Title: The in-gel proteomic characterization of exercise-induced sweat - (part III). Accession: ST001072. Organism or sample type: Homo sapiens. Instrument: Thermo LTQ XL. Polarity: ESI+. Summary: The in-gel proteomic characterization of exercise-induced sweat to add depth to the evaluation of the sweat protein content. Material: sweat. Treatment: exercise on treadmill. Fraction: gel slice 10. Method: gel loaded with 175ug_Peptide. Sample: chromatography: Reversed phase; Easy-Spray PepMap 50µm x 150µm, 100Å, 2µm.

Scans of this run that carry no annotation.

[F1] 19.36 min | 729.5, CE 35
712.6 12
711.4 100
710.1 5
709.1 9
693.3 24
675.1 5
669.3 6
635.7 6
614.9 16
601.4 56
583.4 17
565.4 5
530.4 14
526.5 24
508.2 5
431.4 13
413.4 6
299.3 5

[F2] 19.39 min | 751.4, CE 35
733.8 20
732.7 10
715.2 6
697.1 2
691.1 4
636.8 5
623.4 100
605.5 3

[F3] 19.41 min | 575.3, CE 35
565.9 5
558.5 4
557.5 100
556.9 37
555.3 32
545.4 37
544.7 7
543.0 8
539.1 6
537.3 17
533.4 4
516.3 13
515.2 39
504.3 11
480.9 4
461.0 5
456.2 3
444.3 4

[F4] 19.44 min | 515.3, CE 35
498.4 100
497.4 28
481.3 58
480.3 40
402.3 7
385.2 9
382.3 6
368.3 10
367.2 11
341.2 18
274.2 16
271.2 9
257.3 51
256.6 11
242.1 39
225.0 16
175.0 48
158.2 8

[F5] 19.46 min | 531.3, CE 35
513.4 100
512.7 24
496.3 8
495.3 13
418.3 13
385.1 31
367.2 10
357.2 24
340.2 7
339.5 6
331.2 31
322.1 8
314.0 16
296.2 24
271.9 24
218.1 24
201.1 7
200.1 9

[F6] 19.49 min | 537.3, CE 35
520.3 5
519.3 100
478.3 2
477.3 47
381.2 20

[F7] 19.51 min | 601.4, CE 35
583.4 98
582.6 22
581.2 11
566.4 31
565.3 13
455.2 15
437.3 26
431.3 100
427.1 28
410.4 17
398.2 31
374.4 16
370.2 47
356.2 14
353.2 25
317.2 14
299.2 33
204.1 18

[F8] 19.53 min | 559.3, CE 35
542.4 5
541.2 18
540.3 3
539.2 4
524.4 3
523.2 2
521.3 3
517.3 8
499.2 100
479.2 6
440.2 13
428.4 4
303.3 2
219.1 3

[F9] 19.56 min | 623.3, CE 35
605.4 7
604.6 3
588.5 4
558.4 3
495.4 100

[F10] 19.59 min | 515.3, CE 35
498.4 100
497.3 29
481.3 59
480.3 41
463.3 6
402.4 7
385.3 9
368.3 9
367.2 12
341.2 20
274.2 16
271.2 10
257.1 65
242.1 44
224.9 15
214.0 6
175.1 45
158.1 9

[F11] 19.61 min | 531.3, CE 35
522.1 5
513.4 100
512.7 20
496.4 8
495.4 12
418.3 15
417.1 7
385.2 30
367.2 10
357.2 24
339.2 5
331.3 24
313.8 14
296.2 23
272.0 19
218.1 22
201.2 7
200.1 7

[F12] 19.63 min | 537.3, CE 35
520.3 5
519.3 100
477.3 45
381.2 19

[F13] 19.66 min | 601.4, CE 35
583.4 70
582.7 20
566.4 27
565.6 14
473.3 11
455.2 19
437.3 24
431.3 100
427.2 27
410.3 15
398.2 28
374.3 18
370.3 45
356.2 14
353.2 25
317.3 16
299.1 33
204.1 15

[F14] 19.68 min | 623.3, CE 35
605.5 7
604.5 4
588.4 4
558.4 3
495.3 100

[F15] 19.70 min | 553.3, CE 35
536.3 10
535.4 11
534.6 4
523.4 3
518.3 5
493.4 29
438.4 3
425.3 100
422.2 8
407.3 4
354.3 5

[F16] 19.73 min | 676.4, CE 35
658.4 100
657.6 33
641.3 15
628.5 13
562.2 15
530.2 43
512.2 37
502.3 55
494.2 20
485.1 14
484.2 17
401.1 26
399.1 21
389.4 48
288.0 24
276.1 41
270.0 42
258.2 43

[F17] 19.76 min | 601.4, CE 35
583.5 62
582.9 34
566.4 28
565.6 15
455.3 15
437.2 25
431.3 100
427.2 23
410.3 14
398.1 25
374.4 19
370.2 34
356.1 18
353.2 20
317.3 13
299.1 31
239.0 10
204.1 15

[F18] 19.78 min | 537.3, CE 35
520.3 5
519.3 100
477.3 46
381.3 20

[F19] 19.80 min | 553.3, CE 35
536.3 8
535.4 11
534.6 5
523.1 3
518.2 4
493.2 27
438.4 3
425.2 100
422.3 6
407.4 4
354.3 3

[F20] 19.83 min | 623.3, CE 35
605.4 7
604.5 3
588.4 4
558.4 3
495.3 100

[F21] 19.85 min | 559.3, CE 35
542.4 6
541.4 14
540.6 8
539.4 3
524.5 2
521.4 2
517.3 8
499.3 100
479.4 6
464.9 3
440.2 13
428.3 3
303.2 3
219.0 3

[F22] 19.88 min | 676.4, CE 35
658.4 100
657.3 26
640.3 15
628.4 15
530.2 43
512.2 42
502.4 66
494.3 27
484.2 18
401.1 36
399.3 17
389.2 59
287.9 35
276.2 43
270.0 46
258.1 51
243.2 19
240.1 19

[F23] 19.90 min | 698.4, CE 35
680.4 10
679.7 2
668.4 4
570.3 100
552.3 9
441.3 2
423.2 2

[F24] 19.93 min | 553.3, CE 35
536.3 7
535.3 13
523.4 3
518.3 4
493.2 27
438.3 3
425.2 100
422.2 7
407.3 4
354.3 4

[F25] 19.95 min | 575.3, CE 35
566.1 2
558.3 3
557.3 100
555.4 28
545.3 35
543.0 4
539.2 3
537.3 11
532.4 2
516.4 7
515.4 20
514.7 4
504.3 6
480.9 3
460.7 4

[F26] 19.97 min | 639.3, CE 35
629.4 7
621.4 100
620.6 16
609.2 10
604.4 86
603.4 20
602.3 5
595.3 6
586.4 12
575.3 16
568.4 5
524.8 5
511.4 10
493.2 11
469.2 5
453.3 14
408.2 7
340.1 11

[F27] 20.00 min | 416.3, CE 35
407.1 12
399.2 20
398.2 100
397.4 12
381.2 10
380.1 11
372.1 9
328.0 30
327.0 22
322.9 10
322.0 11
303.2 50
246.2 50
228.2 16
225.1 19
147.1 63
130.0 18
129.1 35

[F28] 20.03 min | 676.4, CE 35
658.5 100
657.7 41
646.4 17
640.3 25
628.4 22
530.3 54
512.4 46
502.2 74
494.2 27
485.3 17
401.2 36
399.3 19
389.2 62
288.1 38
276.1 52
270.1 45
258.2 56
240.1 20

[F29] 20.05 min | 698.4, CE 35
680.5 9
679.7 3
668.4 4
570.3 100
552.4 10
540.4 2
441.2 2
423.4 2
395.4 2

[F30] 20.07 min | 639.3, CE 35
630.0 5
621.4 96
620.7 32
609.3 9
604.3 100
603.2 19
595.2 8
586.3 17
576.5 5
575.3 16
568.2 6
544.9 4
511.4 11
493.2 14
453.4 17
436.1 6
408.2 8
340.2 12

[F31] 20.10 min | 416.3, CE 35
406.9 20
405.9 8
400.2 9
399.0 44
398.1 100
397.4 23
380.2 19
329.0 9
328.0 45
327.0 10
321.8 14
303.3 52
246.2 49
228.2 12
225.2 22
147.1 54
130.0 21
129.0 39

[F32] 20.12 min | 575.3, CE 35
566.6 2
565.7 3
558.5 3
557.3 100
555.3 27
545.3 33
543.0 4
539.2 3
537.3 13
516.2 6
515.3 18
504.3 8
480.8 4
461.1 2
444.2 2

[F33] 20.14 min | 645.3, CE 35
635.7 11
627.5 66
626.6 53
625.4 100
624.8 14
610.3 94
609.2 22
607.2 14
580.8 12
477.3 17
475.3 11
459.4 16
449.2 29
432.5 19
418.2 22
392.3 67
361.2 16
346.3 35

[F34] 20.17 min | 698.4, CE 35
680.4 9
679.6 2
668.3 3
570.3 100
552.3 10
540.3 3
423.2 2
395.4 2

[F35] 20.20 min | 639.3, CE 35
629.4 9
621.5 84
620.8 43
609.3 13
607.9 7
604.4 100
603.4 23
595.5 6
586.4 15
578.4 6
575.3 16
568.2 8
524.8 5
511.3 11
493.1 14
453.4 16
408.2 8
340.2 13

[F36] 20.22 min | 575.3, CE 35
566.9 2
565.9 6
558.3 4
557.4 100
556.7 16
555.3 32
553.6 2
545.3 36
543.1 7
539.3 4
537.4 13
516.4 7
515.3 25
504.2 9
480.8 5
478.8 2
461.0 4
375.2 2

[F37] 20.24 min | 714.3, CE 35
696.5 32
695.7 13
684.4 100
683.2 3
678.4 8
677.7 5
676.2 5
666.4 36
654.5 9
636.3 5
609.4 4
600.2 3
586.4 17
568.3 22
556.4 7
540.4 3
538.4 11
457.2 5

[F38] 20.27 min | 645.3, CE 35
636.0 10
627.4 98
626.6 30
625.4 99
610.4 100
609.3 17
607.2 14
606.1 10
581.2 12
477.2 21
475.3 12
459.3 13
449.3 35
432.4 16
418.3 24
392.3 56
361.4 22
346.2 35

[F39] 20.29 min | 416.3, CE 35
406.9 18
399.0 37
398.1 100
397.5 25
387.8 9
381.2 9
380.3 11
329.0 14
328.1 56
327.0 24
321.8 13
303.2 44
246.2 47
228.2 16
225.1 27
147.2 53
130.0 24
129.1 37

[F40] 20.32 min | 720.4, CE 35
703.4 4
702.3 100
700.4 28
690.3 34
684.3 17
674.0 3
672.5 9
665.6 2
660.3 4
654.5 4
626.8 3
606.3 15
574.3 41
556.3 10
552.4 3
544.4 5
526.4 3
423.2 6

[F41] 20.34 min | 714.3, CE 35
697.3 5
696.3 33
695.5 8
684.4 100
678.4 11
677.5 3
676.4 3
666.3 35
654.4 7
636.4 4
609.3 5
599.8 4
586.4 17
568.2 25
556.3 10
540.2 3
538.2 10
457.3 5

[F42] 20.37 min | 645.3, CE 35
635.9 11
628.3 14
627.3 76
626.3 24
625.3 100
610.4 79
609.3 15
607.3 13
531.0 11
477.4 14
475.3 9
459.4 15
449.3 26
432.4 17
418.2 26
392.3 52
361.2 17
346.2 33

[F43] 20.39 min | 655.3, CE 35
645.3 6
637.3 100
636.3 45
624.7 5
620.3 45
619.5 18
618.7 11
611.4 7
610.4 19
602.3 14
562.3 6
561.2 23
559.3 10
526.2 9
508.3 13
480.4 7
397.3 6
355.0 6

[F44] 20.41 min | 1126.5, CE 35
1109.5 24
1108.8 15
1108.0 14
1090.8 3
1062.5 100
1061.8 4
1045.6 15
1044.6 5
1012.0 5
980.5 4
962.9 3
898.3 3
834.5 3
750.5 8
733.4 2
686.4 5
668.5 2
475.4 2

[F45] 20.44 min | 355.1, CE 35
339.2 5
338.0 6
337.0 28
336.3 12
311.1 4
310.1 2
285.1 11
269.1 2
267.1 100
260.9 4
241.1 6
226.2 4

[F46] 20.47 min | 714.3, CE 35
697.4 4
696.4 32
695.7 13
684.4 100
678.3 10
677.4 3
676.3 3
666.4 30
654.3 9
609.3 5
599.6 4
586.2 18
568.4 19
567.8 4
556.3 9
540.3 3
538.2 12
457.2 5

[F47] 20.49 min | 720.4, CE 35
702.4 100
701.5 11
700.4 30
690.4 35
689.6 6
684.2 19
672.4 20
660.1 6
654.4 4
626.8 4
606.1 14
574.5 45
573.8 4
556.3 16
552.4 5
544.3 6
526.3 4
423.2 5

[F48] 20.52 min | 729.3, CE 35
714.5 10
713.5 15
712.4 100
711.5 80
710.8 6
700.4 47
699.3 43
694.3 34
693.4 12
682.3 43
681.2 24
676.4 6
670.4 12
664.3 13
625.3 13
616.0 7
601.5 17
526.4 9

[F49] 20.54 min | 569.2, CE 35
560.0 3
552.1 6
551.2 23
550.3 7
539.4 100
533.1 4
525.2 3
521.3 3
509.3 67
508.5 11
474.9 2
455.0 4
441.1 3
328.1 2

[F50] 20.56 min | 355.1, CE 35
355.0 2
345.7 4
339.1 5
338.0 6
337.0 35
336.2 8
325.0 2
311.2 3
285.0 11
284.4 3
283.2 3
266.9 100
241.2 6
240.6 4
226.0 5

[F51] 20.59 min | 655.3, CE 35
645.5 6
637.4 100
636.4 67
625.1 11
623.9 6
620.3 60
619.3 22
618.4 7
611.3 8
610.3 16
602.2 13
561.4 30
559.4 10
540.6 13
526.2 13
509.4 8
508.3 18
480.3 10

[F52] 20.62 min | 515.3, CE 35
498.3 100
497.4 34
496.6 7
481.5 63
480.3 45
463.2 8
402.3 8
385.3 10
368.2 10
367.2 11
341.1 19
274.2 20
271.1 9
257.1 58
242.0 43
225.1 15
175.1 48
158.1 8

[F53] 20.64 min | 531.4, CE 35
514.2 6
513.3 100
496.4 6
495.4 10
418.3 13
417.0 5
385.2 22
367.2 9
357.1 21
340.1 5
331.2 22
314.1 13
296.1 25
272.1 17
227.1 5
218.1 20
201.1 8
200.0 9

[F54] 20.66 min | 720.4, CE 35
703.5 3
702.4 100
701.8 22
700.4 36
690.4 45
689.2 6
684.4 17
681.9 4
672.4 20
660.5 4
606.1 15
592.3 3
574.3 54
556.3 18
552.4 8
544.5 6
526.2 4
423.3 6

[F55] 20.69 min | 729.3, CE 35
714.4 15
713.3 17
712.4 100
711.5 82
700.4 57
699.3 49
694.4 40
693.4 16
682.2 53
681.2 23
670.3 9
669.3 9
664.3 14
625.4 14
616.1 9
601.4 17
584.3 9
526.4 11

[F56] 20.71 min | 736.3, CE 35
727.1 2
718.2 30
717.0 3
706.3 100
700.4 5
699.6 2
688.4 2
676.2 8
631.4 3
622.1 6
590.3 3

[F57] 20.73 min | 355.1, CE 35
345.5 2
339.1 4
338.1 5
337.0 30
336.2 8
335.1 2
327.1 2
319.0 3
284.9 17
283.2 2
267.0 100
261.0 3
241.2 5
240.3 3
226.1 4

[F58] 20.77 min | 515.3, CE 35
498.3 100
497.3 30
481.4 55
480.3 42
402.3 5
385.3 10
382.3 6
368.2 10
367.3 9
341.2 16
274.2 13
271.1 9
257.1 62
242.0 38
225.2 9
214.1 6
175.1 41
158.0 8

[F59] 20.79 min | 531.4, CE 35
514.4 6
513.3 100
496.5 5
495.4 11
418.3 10
385.1 24
367.1 10
357.3 19
340.1 4
339.3 5
331.3 22
322.2 5
314.0 13
296.2 25
272.1 19
218.1 16
201.2 6
200.2 7

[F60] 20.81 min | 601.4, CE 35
583.6 72
582.8 38
581.1 11
566.4 39
565.0 21
455.2 22
437.2 24
431.2 100
427.3 26
410.4 16
398.1 37
374.3 15
370.2 43
356.2 17
353.2 18
317.2 15
299.0 33
204.1 18
